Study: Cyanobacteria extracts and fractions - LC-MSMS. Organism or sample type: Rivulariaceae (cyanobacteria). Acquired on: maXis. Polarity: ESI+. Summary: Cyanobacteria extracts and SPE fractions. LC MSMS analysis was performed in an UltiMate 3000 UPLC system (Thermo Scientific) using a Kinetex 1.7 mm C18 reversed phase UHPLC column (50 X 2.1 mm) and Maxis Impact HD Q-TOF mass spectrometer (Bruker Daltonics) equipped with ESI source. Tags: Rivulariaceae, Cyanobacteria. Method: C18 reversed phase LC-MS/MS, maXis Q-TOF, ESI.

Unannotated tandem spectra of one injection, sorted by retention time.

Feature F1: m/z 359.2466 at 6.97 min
(359.2461,999)
(317.1975,144)
(189.0551,78)
(103.9235,47)
(177.0570,46)
(184.1013,43)
(109.0712,41)
(159.0986,39)
(187.0829,39)
(123.0862,38)
(299.1818,38)
(137.1040,36)
(105.0389,36)
(161.0720,33)

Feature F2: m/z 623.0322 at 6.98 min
(623.0315,999)
(540.0038,829)
(477.9855,351)
(558.0147,282)
(475.9896,181)
(455.9823,167)
(393.9630,155)
(415.9660,110)
(413.9709,100)
(351.9503,85)
(331.9411,84)
(541.0047,78)
(289.9304,42)
(353.9464,42)
(457.9776,37)
(290.9142,37)
(287.9325,36)

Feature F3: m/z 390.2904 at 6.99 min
(390.2896,999)
(225.0251,202)
(332.2466,143)
(352.2365,108)
(223.0452,62)
(299.0488,60)
(350.2554,56)
(148.9980,39)
(207.0128,37)
(224.0462,35)
(345.1966,35)
(281.0360,34)
(333.2512,33)
(363.2135,26)
(226.0255,25)
(265.2390,23)
(300.0509,21)
(227.0228,19)
(247.2251,17)
(135.0898,15)
(122.0673,15)
(177.1404,13)
(167.0291,12)
(351.2614,12)
(388.2642,12)
(149.0206,12)
(388.3113,12)
(97.0693,11)
(163.1285,11)
(105.0388,11)
(227.0056,11)
(121.0767,11)
(325.1908,10)
(248.2297,10)
(138.0636,10)
(237.2025,10)

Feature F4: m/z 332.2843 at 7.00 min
(105.0389,999)
(332.2844,201)
(122.0677,129)
(106.0427,80)
(228.2150,52)
(103.0228,31)

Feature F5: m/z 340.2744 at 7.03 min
(242.2316,999)
(135.0898,318)
(121.0738,314)
(95.0529,302)
(81.0353,239)
(93.0368,219)
(107.0550,207)
(149.1065,186)
(247.2290,154)
(111.0878,144)
(99.0491,136)
(83.0519,133)
(133.0740,133)
(265.2372,125)
(139.0852,121)
(69.0321,120)
(163.1274,119)
(109.0710,116)
(243.2325,115)
(97.0690,113)
(111.0503,106)
(177.1432,95)
(85.0676,93)
(71.0483,88)
(191.1587,82)
(97.0332,81)
(119.0570,75)
(123.0885,74)
(125.0665,70)
(105.0398,66)
(167.1186,60)
(151.0847,57)
(153.1027,56)
(223.1848,51)
(151.1255,49)
(165.1410,49)

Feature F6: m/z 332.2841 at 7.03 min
(105.0389,999)
(332.2859,191)
(122.0681,110)
(106.0425,77)
(228.2116,42)
(103.0227,39)
(83.0488,22)

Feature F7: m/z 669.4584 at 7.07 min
(613.2693,999)
(369.1744,665)
(557.2067,361)
(614.2741,337)
(313.1082,320)
(596.1847,228)
(181.0052,182)
(223.1521,151)
(370.1779,139)
(283.0966,130)
(558.2099,89)
(564.1566,87)
(245.0777,81)
(129.0275,67)
(314.1092,63)
(667.4437,62)
(263.1841,59)
(669.4601,59)
(147.0914,58)
(615.2745,55)
(183.1171,53)
(123.0521,51)
(97.0322,51)
(189.0104,43)
(83.0146,43)
(205.1382,42)
(195.1165,41)
(159.0929,41)
(145.0738,40)
(155.0839,39)
(339.1609,36)
(359.2444,36)
(597.1823,36)
(654.1937,35)
(135.0902,34)
(235.1908,33)

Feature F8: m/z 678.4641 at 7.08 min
(223.1518,999)
(129.0272,577)
(183.1163,501)
(263.1854,482)
(155.0827,252)
(123.0515,250)
(267.2176,241)
(675.4880,240)
(147.0912,234)
(135.0895,225)
(97.0328,206)
(121.0720,201)
(129.0632,199)
(251.1122,191)
(193.0653,190)
(211.0776,188)
(107.0548,187)
(237.0959,186)
(165.1037,186)
(161.1088,184)
(151.0866,176)
(224.1556,174)
(245.1746,173)
(173.1109,170)
(307.2154,168)
(205.1391,166)
(289.2037,164)
(277.1284,164)
(269.1236,164)
(619.4166,162)
(187.1264,162)
(191.1217,161)
(163.0890,158)
(125.0674,158)
(149.1071,147)
(175.1269,147)

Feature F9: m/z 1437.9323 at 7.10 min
(1437.9332,999)
(709.4547,8)
(495.3260,7)
(1211.7377,7)

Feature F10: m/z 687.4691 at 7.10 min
(223.1516,999)
(183.1163,275)
(129.0273,273)
(263.1848,211)
(224.1553,169)
(669.3335,150)
(155.0819,133)
(251.1121,126)
(147.0913,112)
(193.0652,108)
(161.1094,104)
(191.1217,97)
(107.0554,92)
(123.0518,92)
(613.2686,87)
(165.1042,85)
(277.1300,85)
(569.3810,85)
(373.2657,83)
(619.4214,83)
(151.0867,82)
(289.2031,81)
(129.0634,81)
(133.0739,80)
(269.1245,80)
(237.0959,80)
(245.1743,79)
(205.1388,78)
(135.0907,77)
(405.2935,77)
(587.3950,76)
(333.1945,73)
(97.0331,73)
(211.0772,71)
(163.0875,71)
(149.1070,70)

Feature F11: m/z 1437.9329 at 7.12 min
(1437.9332,999)
(709.4527,9)
(495.3247,8)
(751.4656,7)
(1377.9333,5)

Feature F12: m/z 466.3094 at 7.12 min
(466.3089,999)
(225.0253,116)
(299.0504,85)
(223.0462,52)
(167.0326,49)
(149.0199,48)
(226.0256,47)
(300.0487,45)
(301.0463,40)
(281.0378,32)
(73.0111,27)
(227.0242,26)
(360.0189,26)
(185.1083,26)
(207.0134,25)
(359.0202,25)
(284.9965,24)
(344.9706,24)
(345.9696,19)
(282.0371,19)
(463.2760,19)
(224.0468,18)
(147.0410,18)
(91.0233,17)
(324.9756,16)
(283.0183,15)
(464.3293,14)
(424.2602,14)
(361.0143,14)
(356.0638,14)
(352.2379,13)
(285.9958,13)
(208.0143,12)
(286.9944,12)
(266.9872,12)
(346.9724,12)

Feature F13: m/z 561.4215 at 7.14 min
(559.1297,999)
(561.4222,190)
(559.4174,71)

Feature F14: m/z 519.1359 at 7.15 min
(299.0491,999)
(281.0374,396)
(149.0197,346)
(300.0501,272)
(167.0324,271)
(344.9665,243)
(147.0402,138)
(301.0475,137)
(282.0381,118)
(415.0302,114)
(326.9550,111)
(225.0254,104)
(239.0786,96)
(359.0193,95)
(283.0214,88)
(345.9663,73)
(516.3918,57)
(73.0107,55)
(221.0667,53)
(223.0452,52)
(341.0067,51)
(416.0309,42)
(150.0206,42)
(346.9639,39)
(168.0328,36)
(417.0273,33)
(360.0197,33)
(265.0045,32)
(327.9554,30)
(207.0136,30)
(266.9846,23)
(226.0262,22)
(284.9991,21)
(284.0205,21)
(240.0795,21)
(328.9533,20)

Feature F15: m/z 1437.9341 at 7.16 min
(1437.9318,999)
(495.3253,9)
(1435.9191,8)
(709.4507,8)
(751.4639,7)
(1377.9104,6)

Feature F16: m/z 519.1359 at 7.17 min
(299.0491,999)
(281.0375,416)
(149.0197,349)
(167.0322,299)
(300.0499,280)
(344.9666,249)
(147.0402,161)
(301.0471,144)
(225.0250,119)
(282.0381,114)
(326.9547,113)
(415.0301,102)
(359.0191,101)
(239.0784,100)
(283.0215,94)
(345.9672,79)
(73.0107,66)
(221.0660,57)
(150.0205,49)
(223.0457,47)
(346.9645,47)
(416.0306,40)
(168.0334,39)
(341.0076,39)
(265.0044,38)
(327.9555,37)
(360.0190,31)
(417.0264,29)
(207.0130,26)
(226.0261,25)
(91.0244,23)
(284.0208,23)
(328.9537,22)
(148.0411,22)
(361.0188,21)
(151.0180,20)

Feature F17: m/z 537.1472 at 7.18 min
(355.0604,999)
(284.9962,654)
(223.0456,535)
(299.0492,491)
(225.0255,401)
(356.0609,341)
(266.9845,324)
(281.0373,223)
(357.0585,198)
(285.9968,162)
(371.0925,140)
(73.0106,138)
(300.0498,128)
(207.0130,118)
(224.0464,111)
(286.9943,92)
(267.9846,82)
(226.0259,80)
(301.0474,70)
(282.0385,58)
(303.0077,55)
(359.0191,51)
(149.0196,51)
(268.9737,51)
(372.0933,49)
(373.0797,44)
(167.0321,43)
(91.0243,43)
(227.0213,41)
(297.0698,39)
(283.0316,35)
(358.0582,32)
(341.0088,27)
(208.0137,22)

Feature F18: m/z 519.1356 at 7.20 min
(299.0489,999)
(281.0376,403)
(149.0196,345)
(167.0320,328)
(300.0503,305)
(344.9665,269)
(147.0404,159)
(301.0479,145)
(225.0254,136)
(282.0380,130)
(239.0783,117)
(326.9548,102)
(359.0202,91)
(283.0197,89)
(415.0310,82)
(73.0112,80)
(345.9668,78)
(221.0664,52)
(223.0458,48)
(346.9638,47)
(150.0205,44)
(168.0316,43)
(91.0241,37)
(341.0075,37)
(207.0137,35)
(284.0187,35)
(360.0202,33)
(265.0046,29)
(327.9547,29)
(151.0164,29)
(416.0338,28)
(240.0798,26)
(417.0290,25)
(226.0239,25)
(342.9883,24)
(266.9869,24)

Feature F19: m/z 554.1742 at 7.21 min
(355.0604,999)
(223.0456,799)
(299.0493,663)
(225.0257,513)
(284.9966,452)
(356.0610,355)
(281.0382,218)
(357.0588,215)
(300.0499,172)
(266.9846,170)
(224.0465,167)
(371.0923,142)
(285.9966,123)
(226.0262,119)
(207.0128,111)
(73.0109,91)
(301.0482,88)
(297.0699,72)
(286.9949,65)
(359.0207,65)
(303.0078,61)
(282.0374,57)
(372.0952,52)
(227.0214,49)
(373.0836,44)
(267.9846,44)
(91.0244,39)
(283.0315,37)
(358.0592,36)
(268.9699,34)
(149.0189,31)
(167.0320,30)
(304.0096,26)
(341.0075,21)
(208.0142,21)
(360.0214,20)

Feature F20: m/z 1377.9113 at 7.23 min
(1377.9098,999)
(223.1525,47)
(1375.8813,22)
(619.4181,17)
(263.1869,16)
(269.1257,15)
(699.4994,12)
(698.5048,12)
(620.4207,12)
(183.1168,11)
(691.4454,11)
(225.1631,11)
(587.3860,10)
(165.1049,10)
(669.4594,9)
(623.4462,9)
(1151.7062,9)
(708.1326,9)
(709.4464,9)
(601.4062,9)
(224.1538,8)
(151.0878,8)
(155.0813,8)
(195.1149,8)
(654.2025,8)
(333.1960,8)
(569.3784,8)
(187.1257,8)
(307.2145,8)
(424.3163,8)
(267.2171,7)
(651.4530,7)
(173.1079,7)
(264.1861,7)
(373.2295,7)
(365.2216,7)

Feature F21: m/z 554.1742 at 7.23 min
(355.0605,999)
(223.0459,839)
(299.0495,634)
(284.9963,503)
(225.0257,463)
(356.0616,367)
(281.0376,225)
(357.0598,221)
(300.0498,217)
(224.0465,186)
(266.9849,150)
(371.0915,142)
(207.0128,122)
(285.9977,117)
(226.0258,109)
(301.0471,89)
(73.0106,74)
(282.0386,67)
(286.9932,59)
(373.0859,57)
(359.0197,53)
(372.0934,51)
(227.0236,50)
(267.9860,50)
(297.0706,49)
(303.0077,45)
(358.0572,36)
(149.0193,34)
(283.0297,33)
(91.0239,33)
(167.0322,32)
(341.0060,30)
(268.9659,25)
(168.0807,24)

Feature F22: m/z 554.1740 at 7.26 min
(355.0602,999)
(223.0452,974)
(299.0492,760)
(225.0260,601)
(284.9961,550)
(356.0607,387)
(281.0374,253)
(300.0498,200)
(357.0580,188)
(224.0471,179)
(266.9839,172)
(285.9978,163)
(371.0930,138)
(301.0471,132)
(226.0261,125)
(207.0128,101)
(282.0383,87)
(286.9916,70)
(167.0322,69)
(73.0107,69)
(297.0688,61)
(359.0204,60)
(267.9831,56)
(372.0905,50)
(373.0857,48)
(227.0227,47)
(360.0197,46)
(283.0349,43)
(227.0033,41)
(303.0043,39)
(358.0580,34)
(149.0190,33)
(268.9796,32)
(341.0092,31)
(209.0071,29)
(208.0185,24)

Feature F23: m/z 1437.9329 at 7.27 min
(1437.9329,999)
(709.4536,8)
(495.3257,7)
(751.4570,6)

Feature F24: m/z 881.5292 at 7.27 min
(881.5283,999)
(595.3459,39)
(779.4594,34)
(697.3801,23)
(780.4612,16)
(309.1553,14)
(493.2724,12)
(411.1923,11)
(596.3472,9)
(698.3843,8)

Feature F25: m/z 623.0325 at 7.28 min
(623.0325,999)
(540.0038,743)
(477.9855,289)
(558.0148,256)
(475.9898,175)
(393.9619,169)
(455.9828,150)
(415.9678,102)
(413.9726,97)
(541.0083,81)
(331.9442,79)
(351.9496,57)
(478.9850,42)
(457.9776,38)
(289.9291,37)

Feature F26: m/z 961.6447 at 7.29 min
(961.6436,999)
(864.0151,51)
(959.6708,49)
(864.0731,36)
(619.3021,34)
(291.1528,33)
(959.4943,33)
(446.3773,32)
(553.2761,32)
(353.1447,32)
(959.4314,32)
(189.1410,31)
(927.6271,31)
(173.0727,29)
(163.0513,29)
(381.1131,28)

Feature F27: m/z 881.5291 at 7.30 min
(881.5291,999)
(595.3457,44)
(779.4588,40)
(697.3787,29)
(780.4620,18)
(493.2734,17)
(309.1551,17)
(411.1926,14)
(596.3502,14)
(698.3846,10)
(781.4657,5)

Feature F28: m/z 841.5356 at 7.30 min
(167.0835,999)
(149.0714,353)
(287.1724,349)
(269.1603,299)
(223.1512,269)
(435.2685,266)
(121.0724,260)
(371.1980,234)
(101.0282,228)
(249.1688,209)
(555.3509,190)
(631.4191,190)
(185.0962,186)
(613.4097,161)
(183.1162,159)
(681.4598,140)
(168.0873,129)
(563.3705,115)
(155.0816,103)
(139.0854,100)
(453.2796,95)
(595.3994,90)
(161.0579,89)
(581.3836,89)
(436.2715,83)
(632.4231,76)
(663.4446,76)
(123.0520,68)
(556.3553,68)
(359.2474,65)
(111.0506,63)
(129.0270,62)
(545.3641,62)
(564.3748,60)
(838.6024,58)
(225.0570,58)

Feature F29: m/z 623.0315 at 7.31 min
(623.0327,999)
(540.0045,797)
(477.9855,295)
(558.0156,273)
(475.9915,168)
(393.9640,158)
(455.9831,152)
(415.9653,109)
(413.9715,98)
(331.9426,96)
(541.0078,87)
(351.9499,68)
(289.9303,64)
(373.9542,49)
(457.9762,39)

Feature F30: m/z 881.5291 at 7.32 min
(881.5289,999)
(595.3456,51)
(779.4595,49)
(697.3803,30)
(309.1556,23)
(780.4620,20)
(493.2747,19)
(411.1928,18)
(596.3487,16)
(698.3819,12)
(781.4643,6)
(807.4918,5)

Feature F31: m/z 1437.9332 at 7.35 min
(1437.9330,999)
(495.3252,9)
(709.4550,8)
(751.4619,8)

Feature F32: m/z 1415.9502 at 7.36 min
(223.1512,999)
(129.0267,303)
(263.1859,299)
(183.1167,230)
(619.4206,221)
(569.3824,211)
(405.2920,193)
(267.2168,192)
(405.2573,191)
(587.3928,185)
(373.2658,185)
(365.2231,155)
(661.4305,139)
(455.2946,131)
(423.2680,129)
(373.2278,126)
(1412.9343,125)
(333.1962,123)
(651.4495,122)
(339.2426,121)
(224.1550,120)
(620.4261,115)
(669.4609,115)
(601.4104,110)
(637.4322,109)
(191.1232,105)
(277.1301,105)
(189.0549,105)
(629.4042,102)
(351.2797,101)
(289.2039,98)
(321.2309,97)
(293.2354,95)
(205.1380,95)
(307.2148,95)
(269.1247,94)

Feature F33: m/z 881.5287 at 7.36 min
(881.5286,999)
(595.3457,37)
(779.4575,36)
(697.3776,23)
(780.4648,19)
(309.1555,16)
(493.2770,13)
(411.1967,12)
(596.3426,12)
(698.3849,9)
(167.0835,7)
(879.5246,6)
(705.4169,6)
(781.4710,6)

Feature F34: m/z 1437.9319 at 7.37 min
(1437.9330,999)
(495.3204,12)
(1377.9224,9)
(709.4509,9)
(1435.8910,8)
(1378.9076,8)
(1211.7407,7)
(751.4634,7)

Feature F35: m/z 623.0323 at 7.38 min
(623.0320,999)
(540.0042,812)
(477.9844,303)
(558.0147,248)
(393.9635,153)
(475.9885,151)
(455.9816,134)
(413.9695,113)
(415.9659,99)
(541.0034,80)
(331.9428,72)
(351.9514,54)
(457.9787,48)
(289.9306,45)
(478.9811,37)
(559.0163,35)

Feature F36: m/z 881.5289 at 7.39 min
(881.5291,999)
(697.3780,51)
(779.4611,36)
(595.3487,33)
(780.4666,26)
(698.3856,21)
(596.3458,18)
(309.1561,17)
(879.5250,15)
(807.4933,12)
(226.9354,12)
(493.2732,11)
(744.1680,10)
(673.4122,10)
(878.5728,9)
(549.2767,8)
(878.4465,8)
(173.0292,8)
(356.2023,8)
(147.0895,7)
(313.1395,7)

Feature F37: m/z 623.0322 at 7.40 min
(623.0312,999)
(540.0030,787)
(477.9852,334)
(558.0150,237)
(393.9637,190)
(475.9908,177)
(455.9821,147)
(415.9666,102)
(413.9684,96)
(541.0073,87)
(331.9420,76)
(351.9518,50)
(289.9302,45)
(457.9791,42)
(373.9559,37)
(333.9393,35)
(353.9452,34)

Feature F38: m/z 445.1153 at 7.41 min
(359.0189,999)
(225.0233,406)
(149.0207,381)
(167.0333,357)
(360.0203,337)
(341.0078,299)
(324.9754,217)
(147.0399,209)
(361.0169,203)
(207.0124,159)
(73.0093,138)
(342.0089,128)
(226.0257,124)
(342.9888,118)
(343.9861,73)
(223.0450,66)
(325.9740,62)
(148.0384,60)
(284.9962,60)
(91.0244,53)
(300.0493,51)
(442.3210,51)
(299.0473,48)
(168.0367,46)
(150.0206,46)
(429.0773,39)
(344.9851,39)
(221.0664,37)
(224.0476,37)
(266.9857,36)
(239.0760,31)
(326.9712,30)
(283.0233,30)
(362.0164,29)
(169.0291,29)
(227.0072,28)

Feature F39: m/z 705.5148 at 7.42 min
(705.5160,999)
(355.0621,143)
(299.0530,75)
(223.0469,71)
(353.1422,70)
(359.0174,57)
(356.0561,52)
(615.1873,51)
(703.4645,50)
(645.3344,48)
(281.0374,48)
(225.0242,43)
(702.5160,43)
(197.0397,33)
(121.0725,32)
(223.1533,29)
(525.3876,27)
(256.1189,26)
(429.0829,26)
(646.3595,25)
(341.0118,23)
(373.0903,23)
(465.3647,22)
(107.0537,22)
(142.9131,22)
(703.3723,21)
(333.2014,19)
(431.0798,19)
(285.9885,19)
(175.0891,18)
(378.3218,18)
(685.4485,18)
(286.9963,18)
(275.0919,18)
(629.5010,18)
(415.1192,17)

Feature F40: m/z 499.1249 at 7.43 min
(499.1250,999)
(239.0607,44)
(237.0627,32)
(361.0152,27)
(225.0393,23)
(238.0660,19)
(227.0206,16)
(343.0012,12)
(224.0465,11)
(362.0125,9)
(360.0170,9)
(359.0136,8)
(226.0278,8)
(283.0370,8)
(363.0144,8)
(240.0584,7)
(207.0140,7)
(281.0376,7)
(344.9835,7)
(223.0455,6)
(151.0227,6)
(150.0170,5)
(149.0216,5)
(167.0312,5)
(163.0408,5)
(301.0535,5)
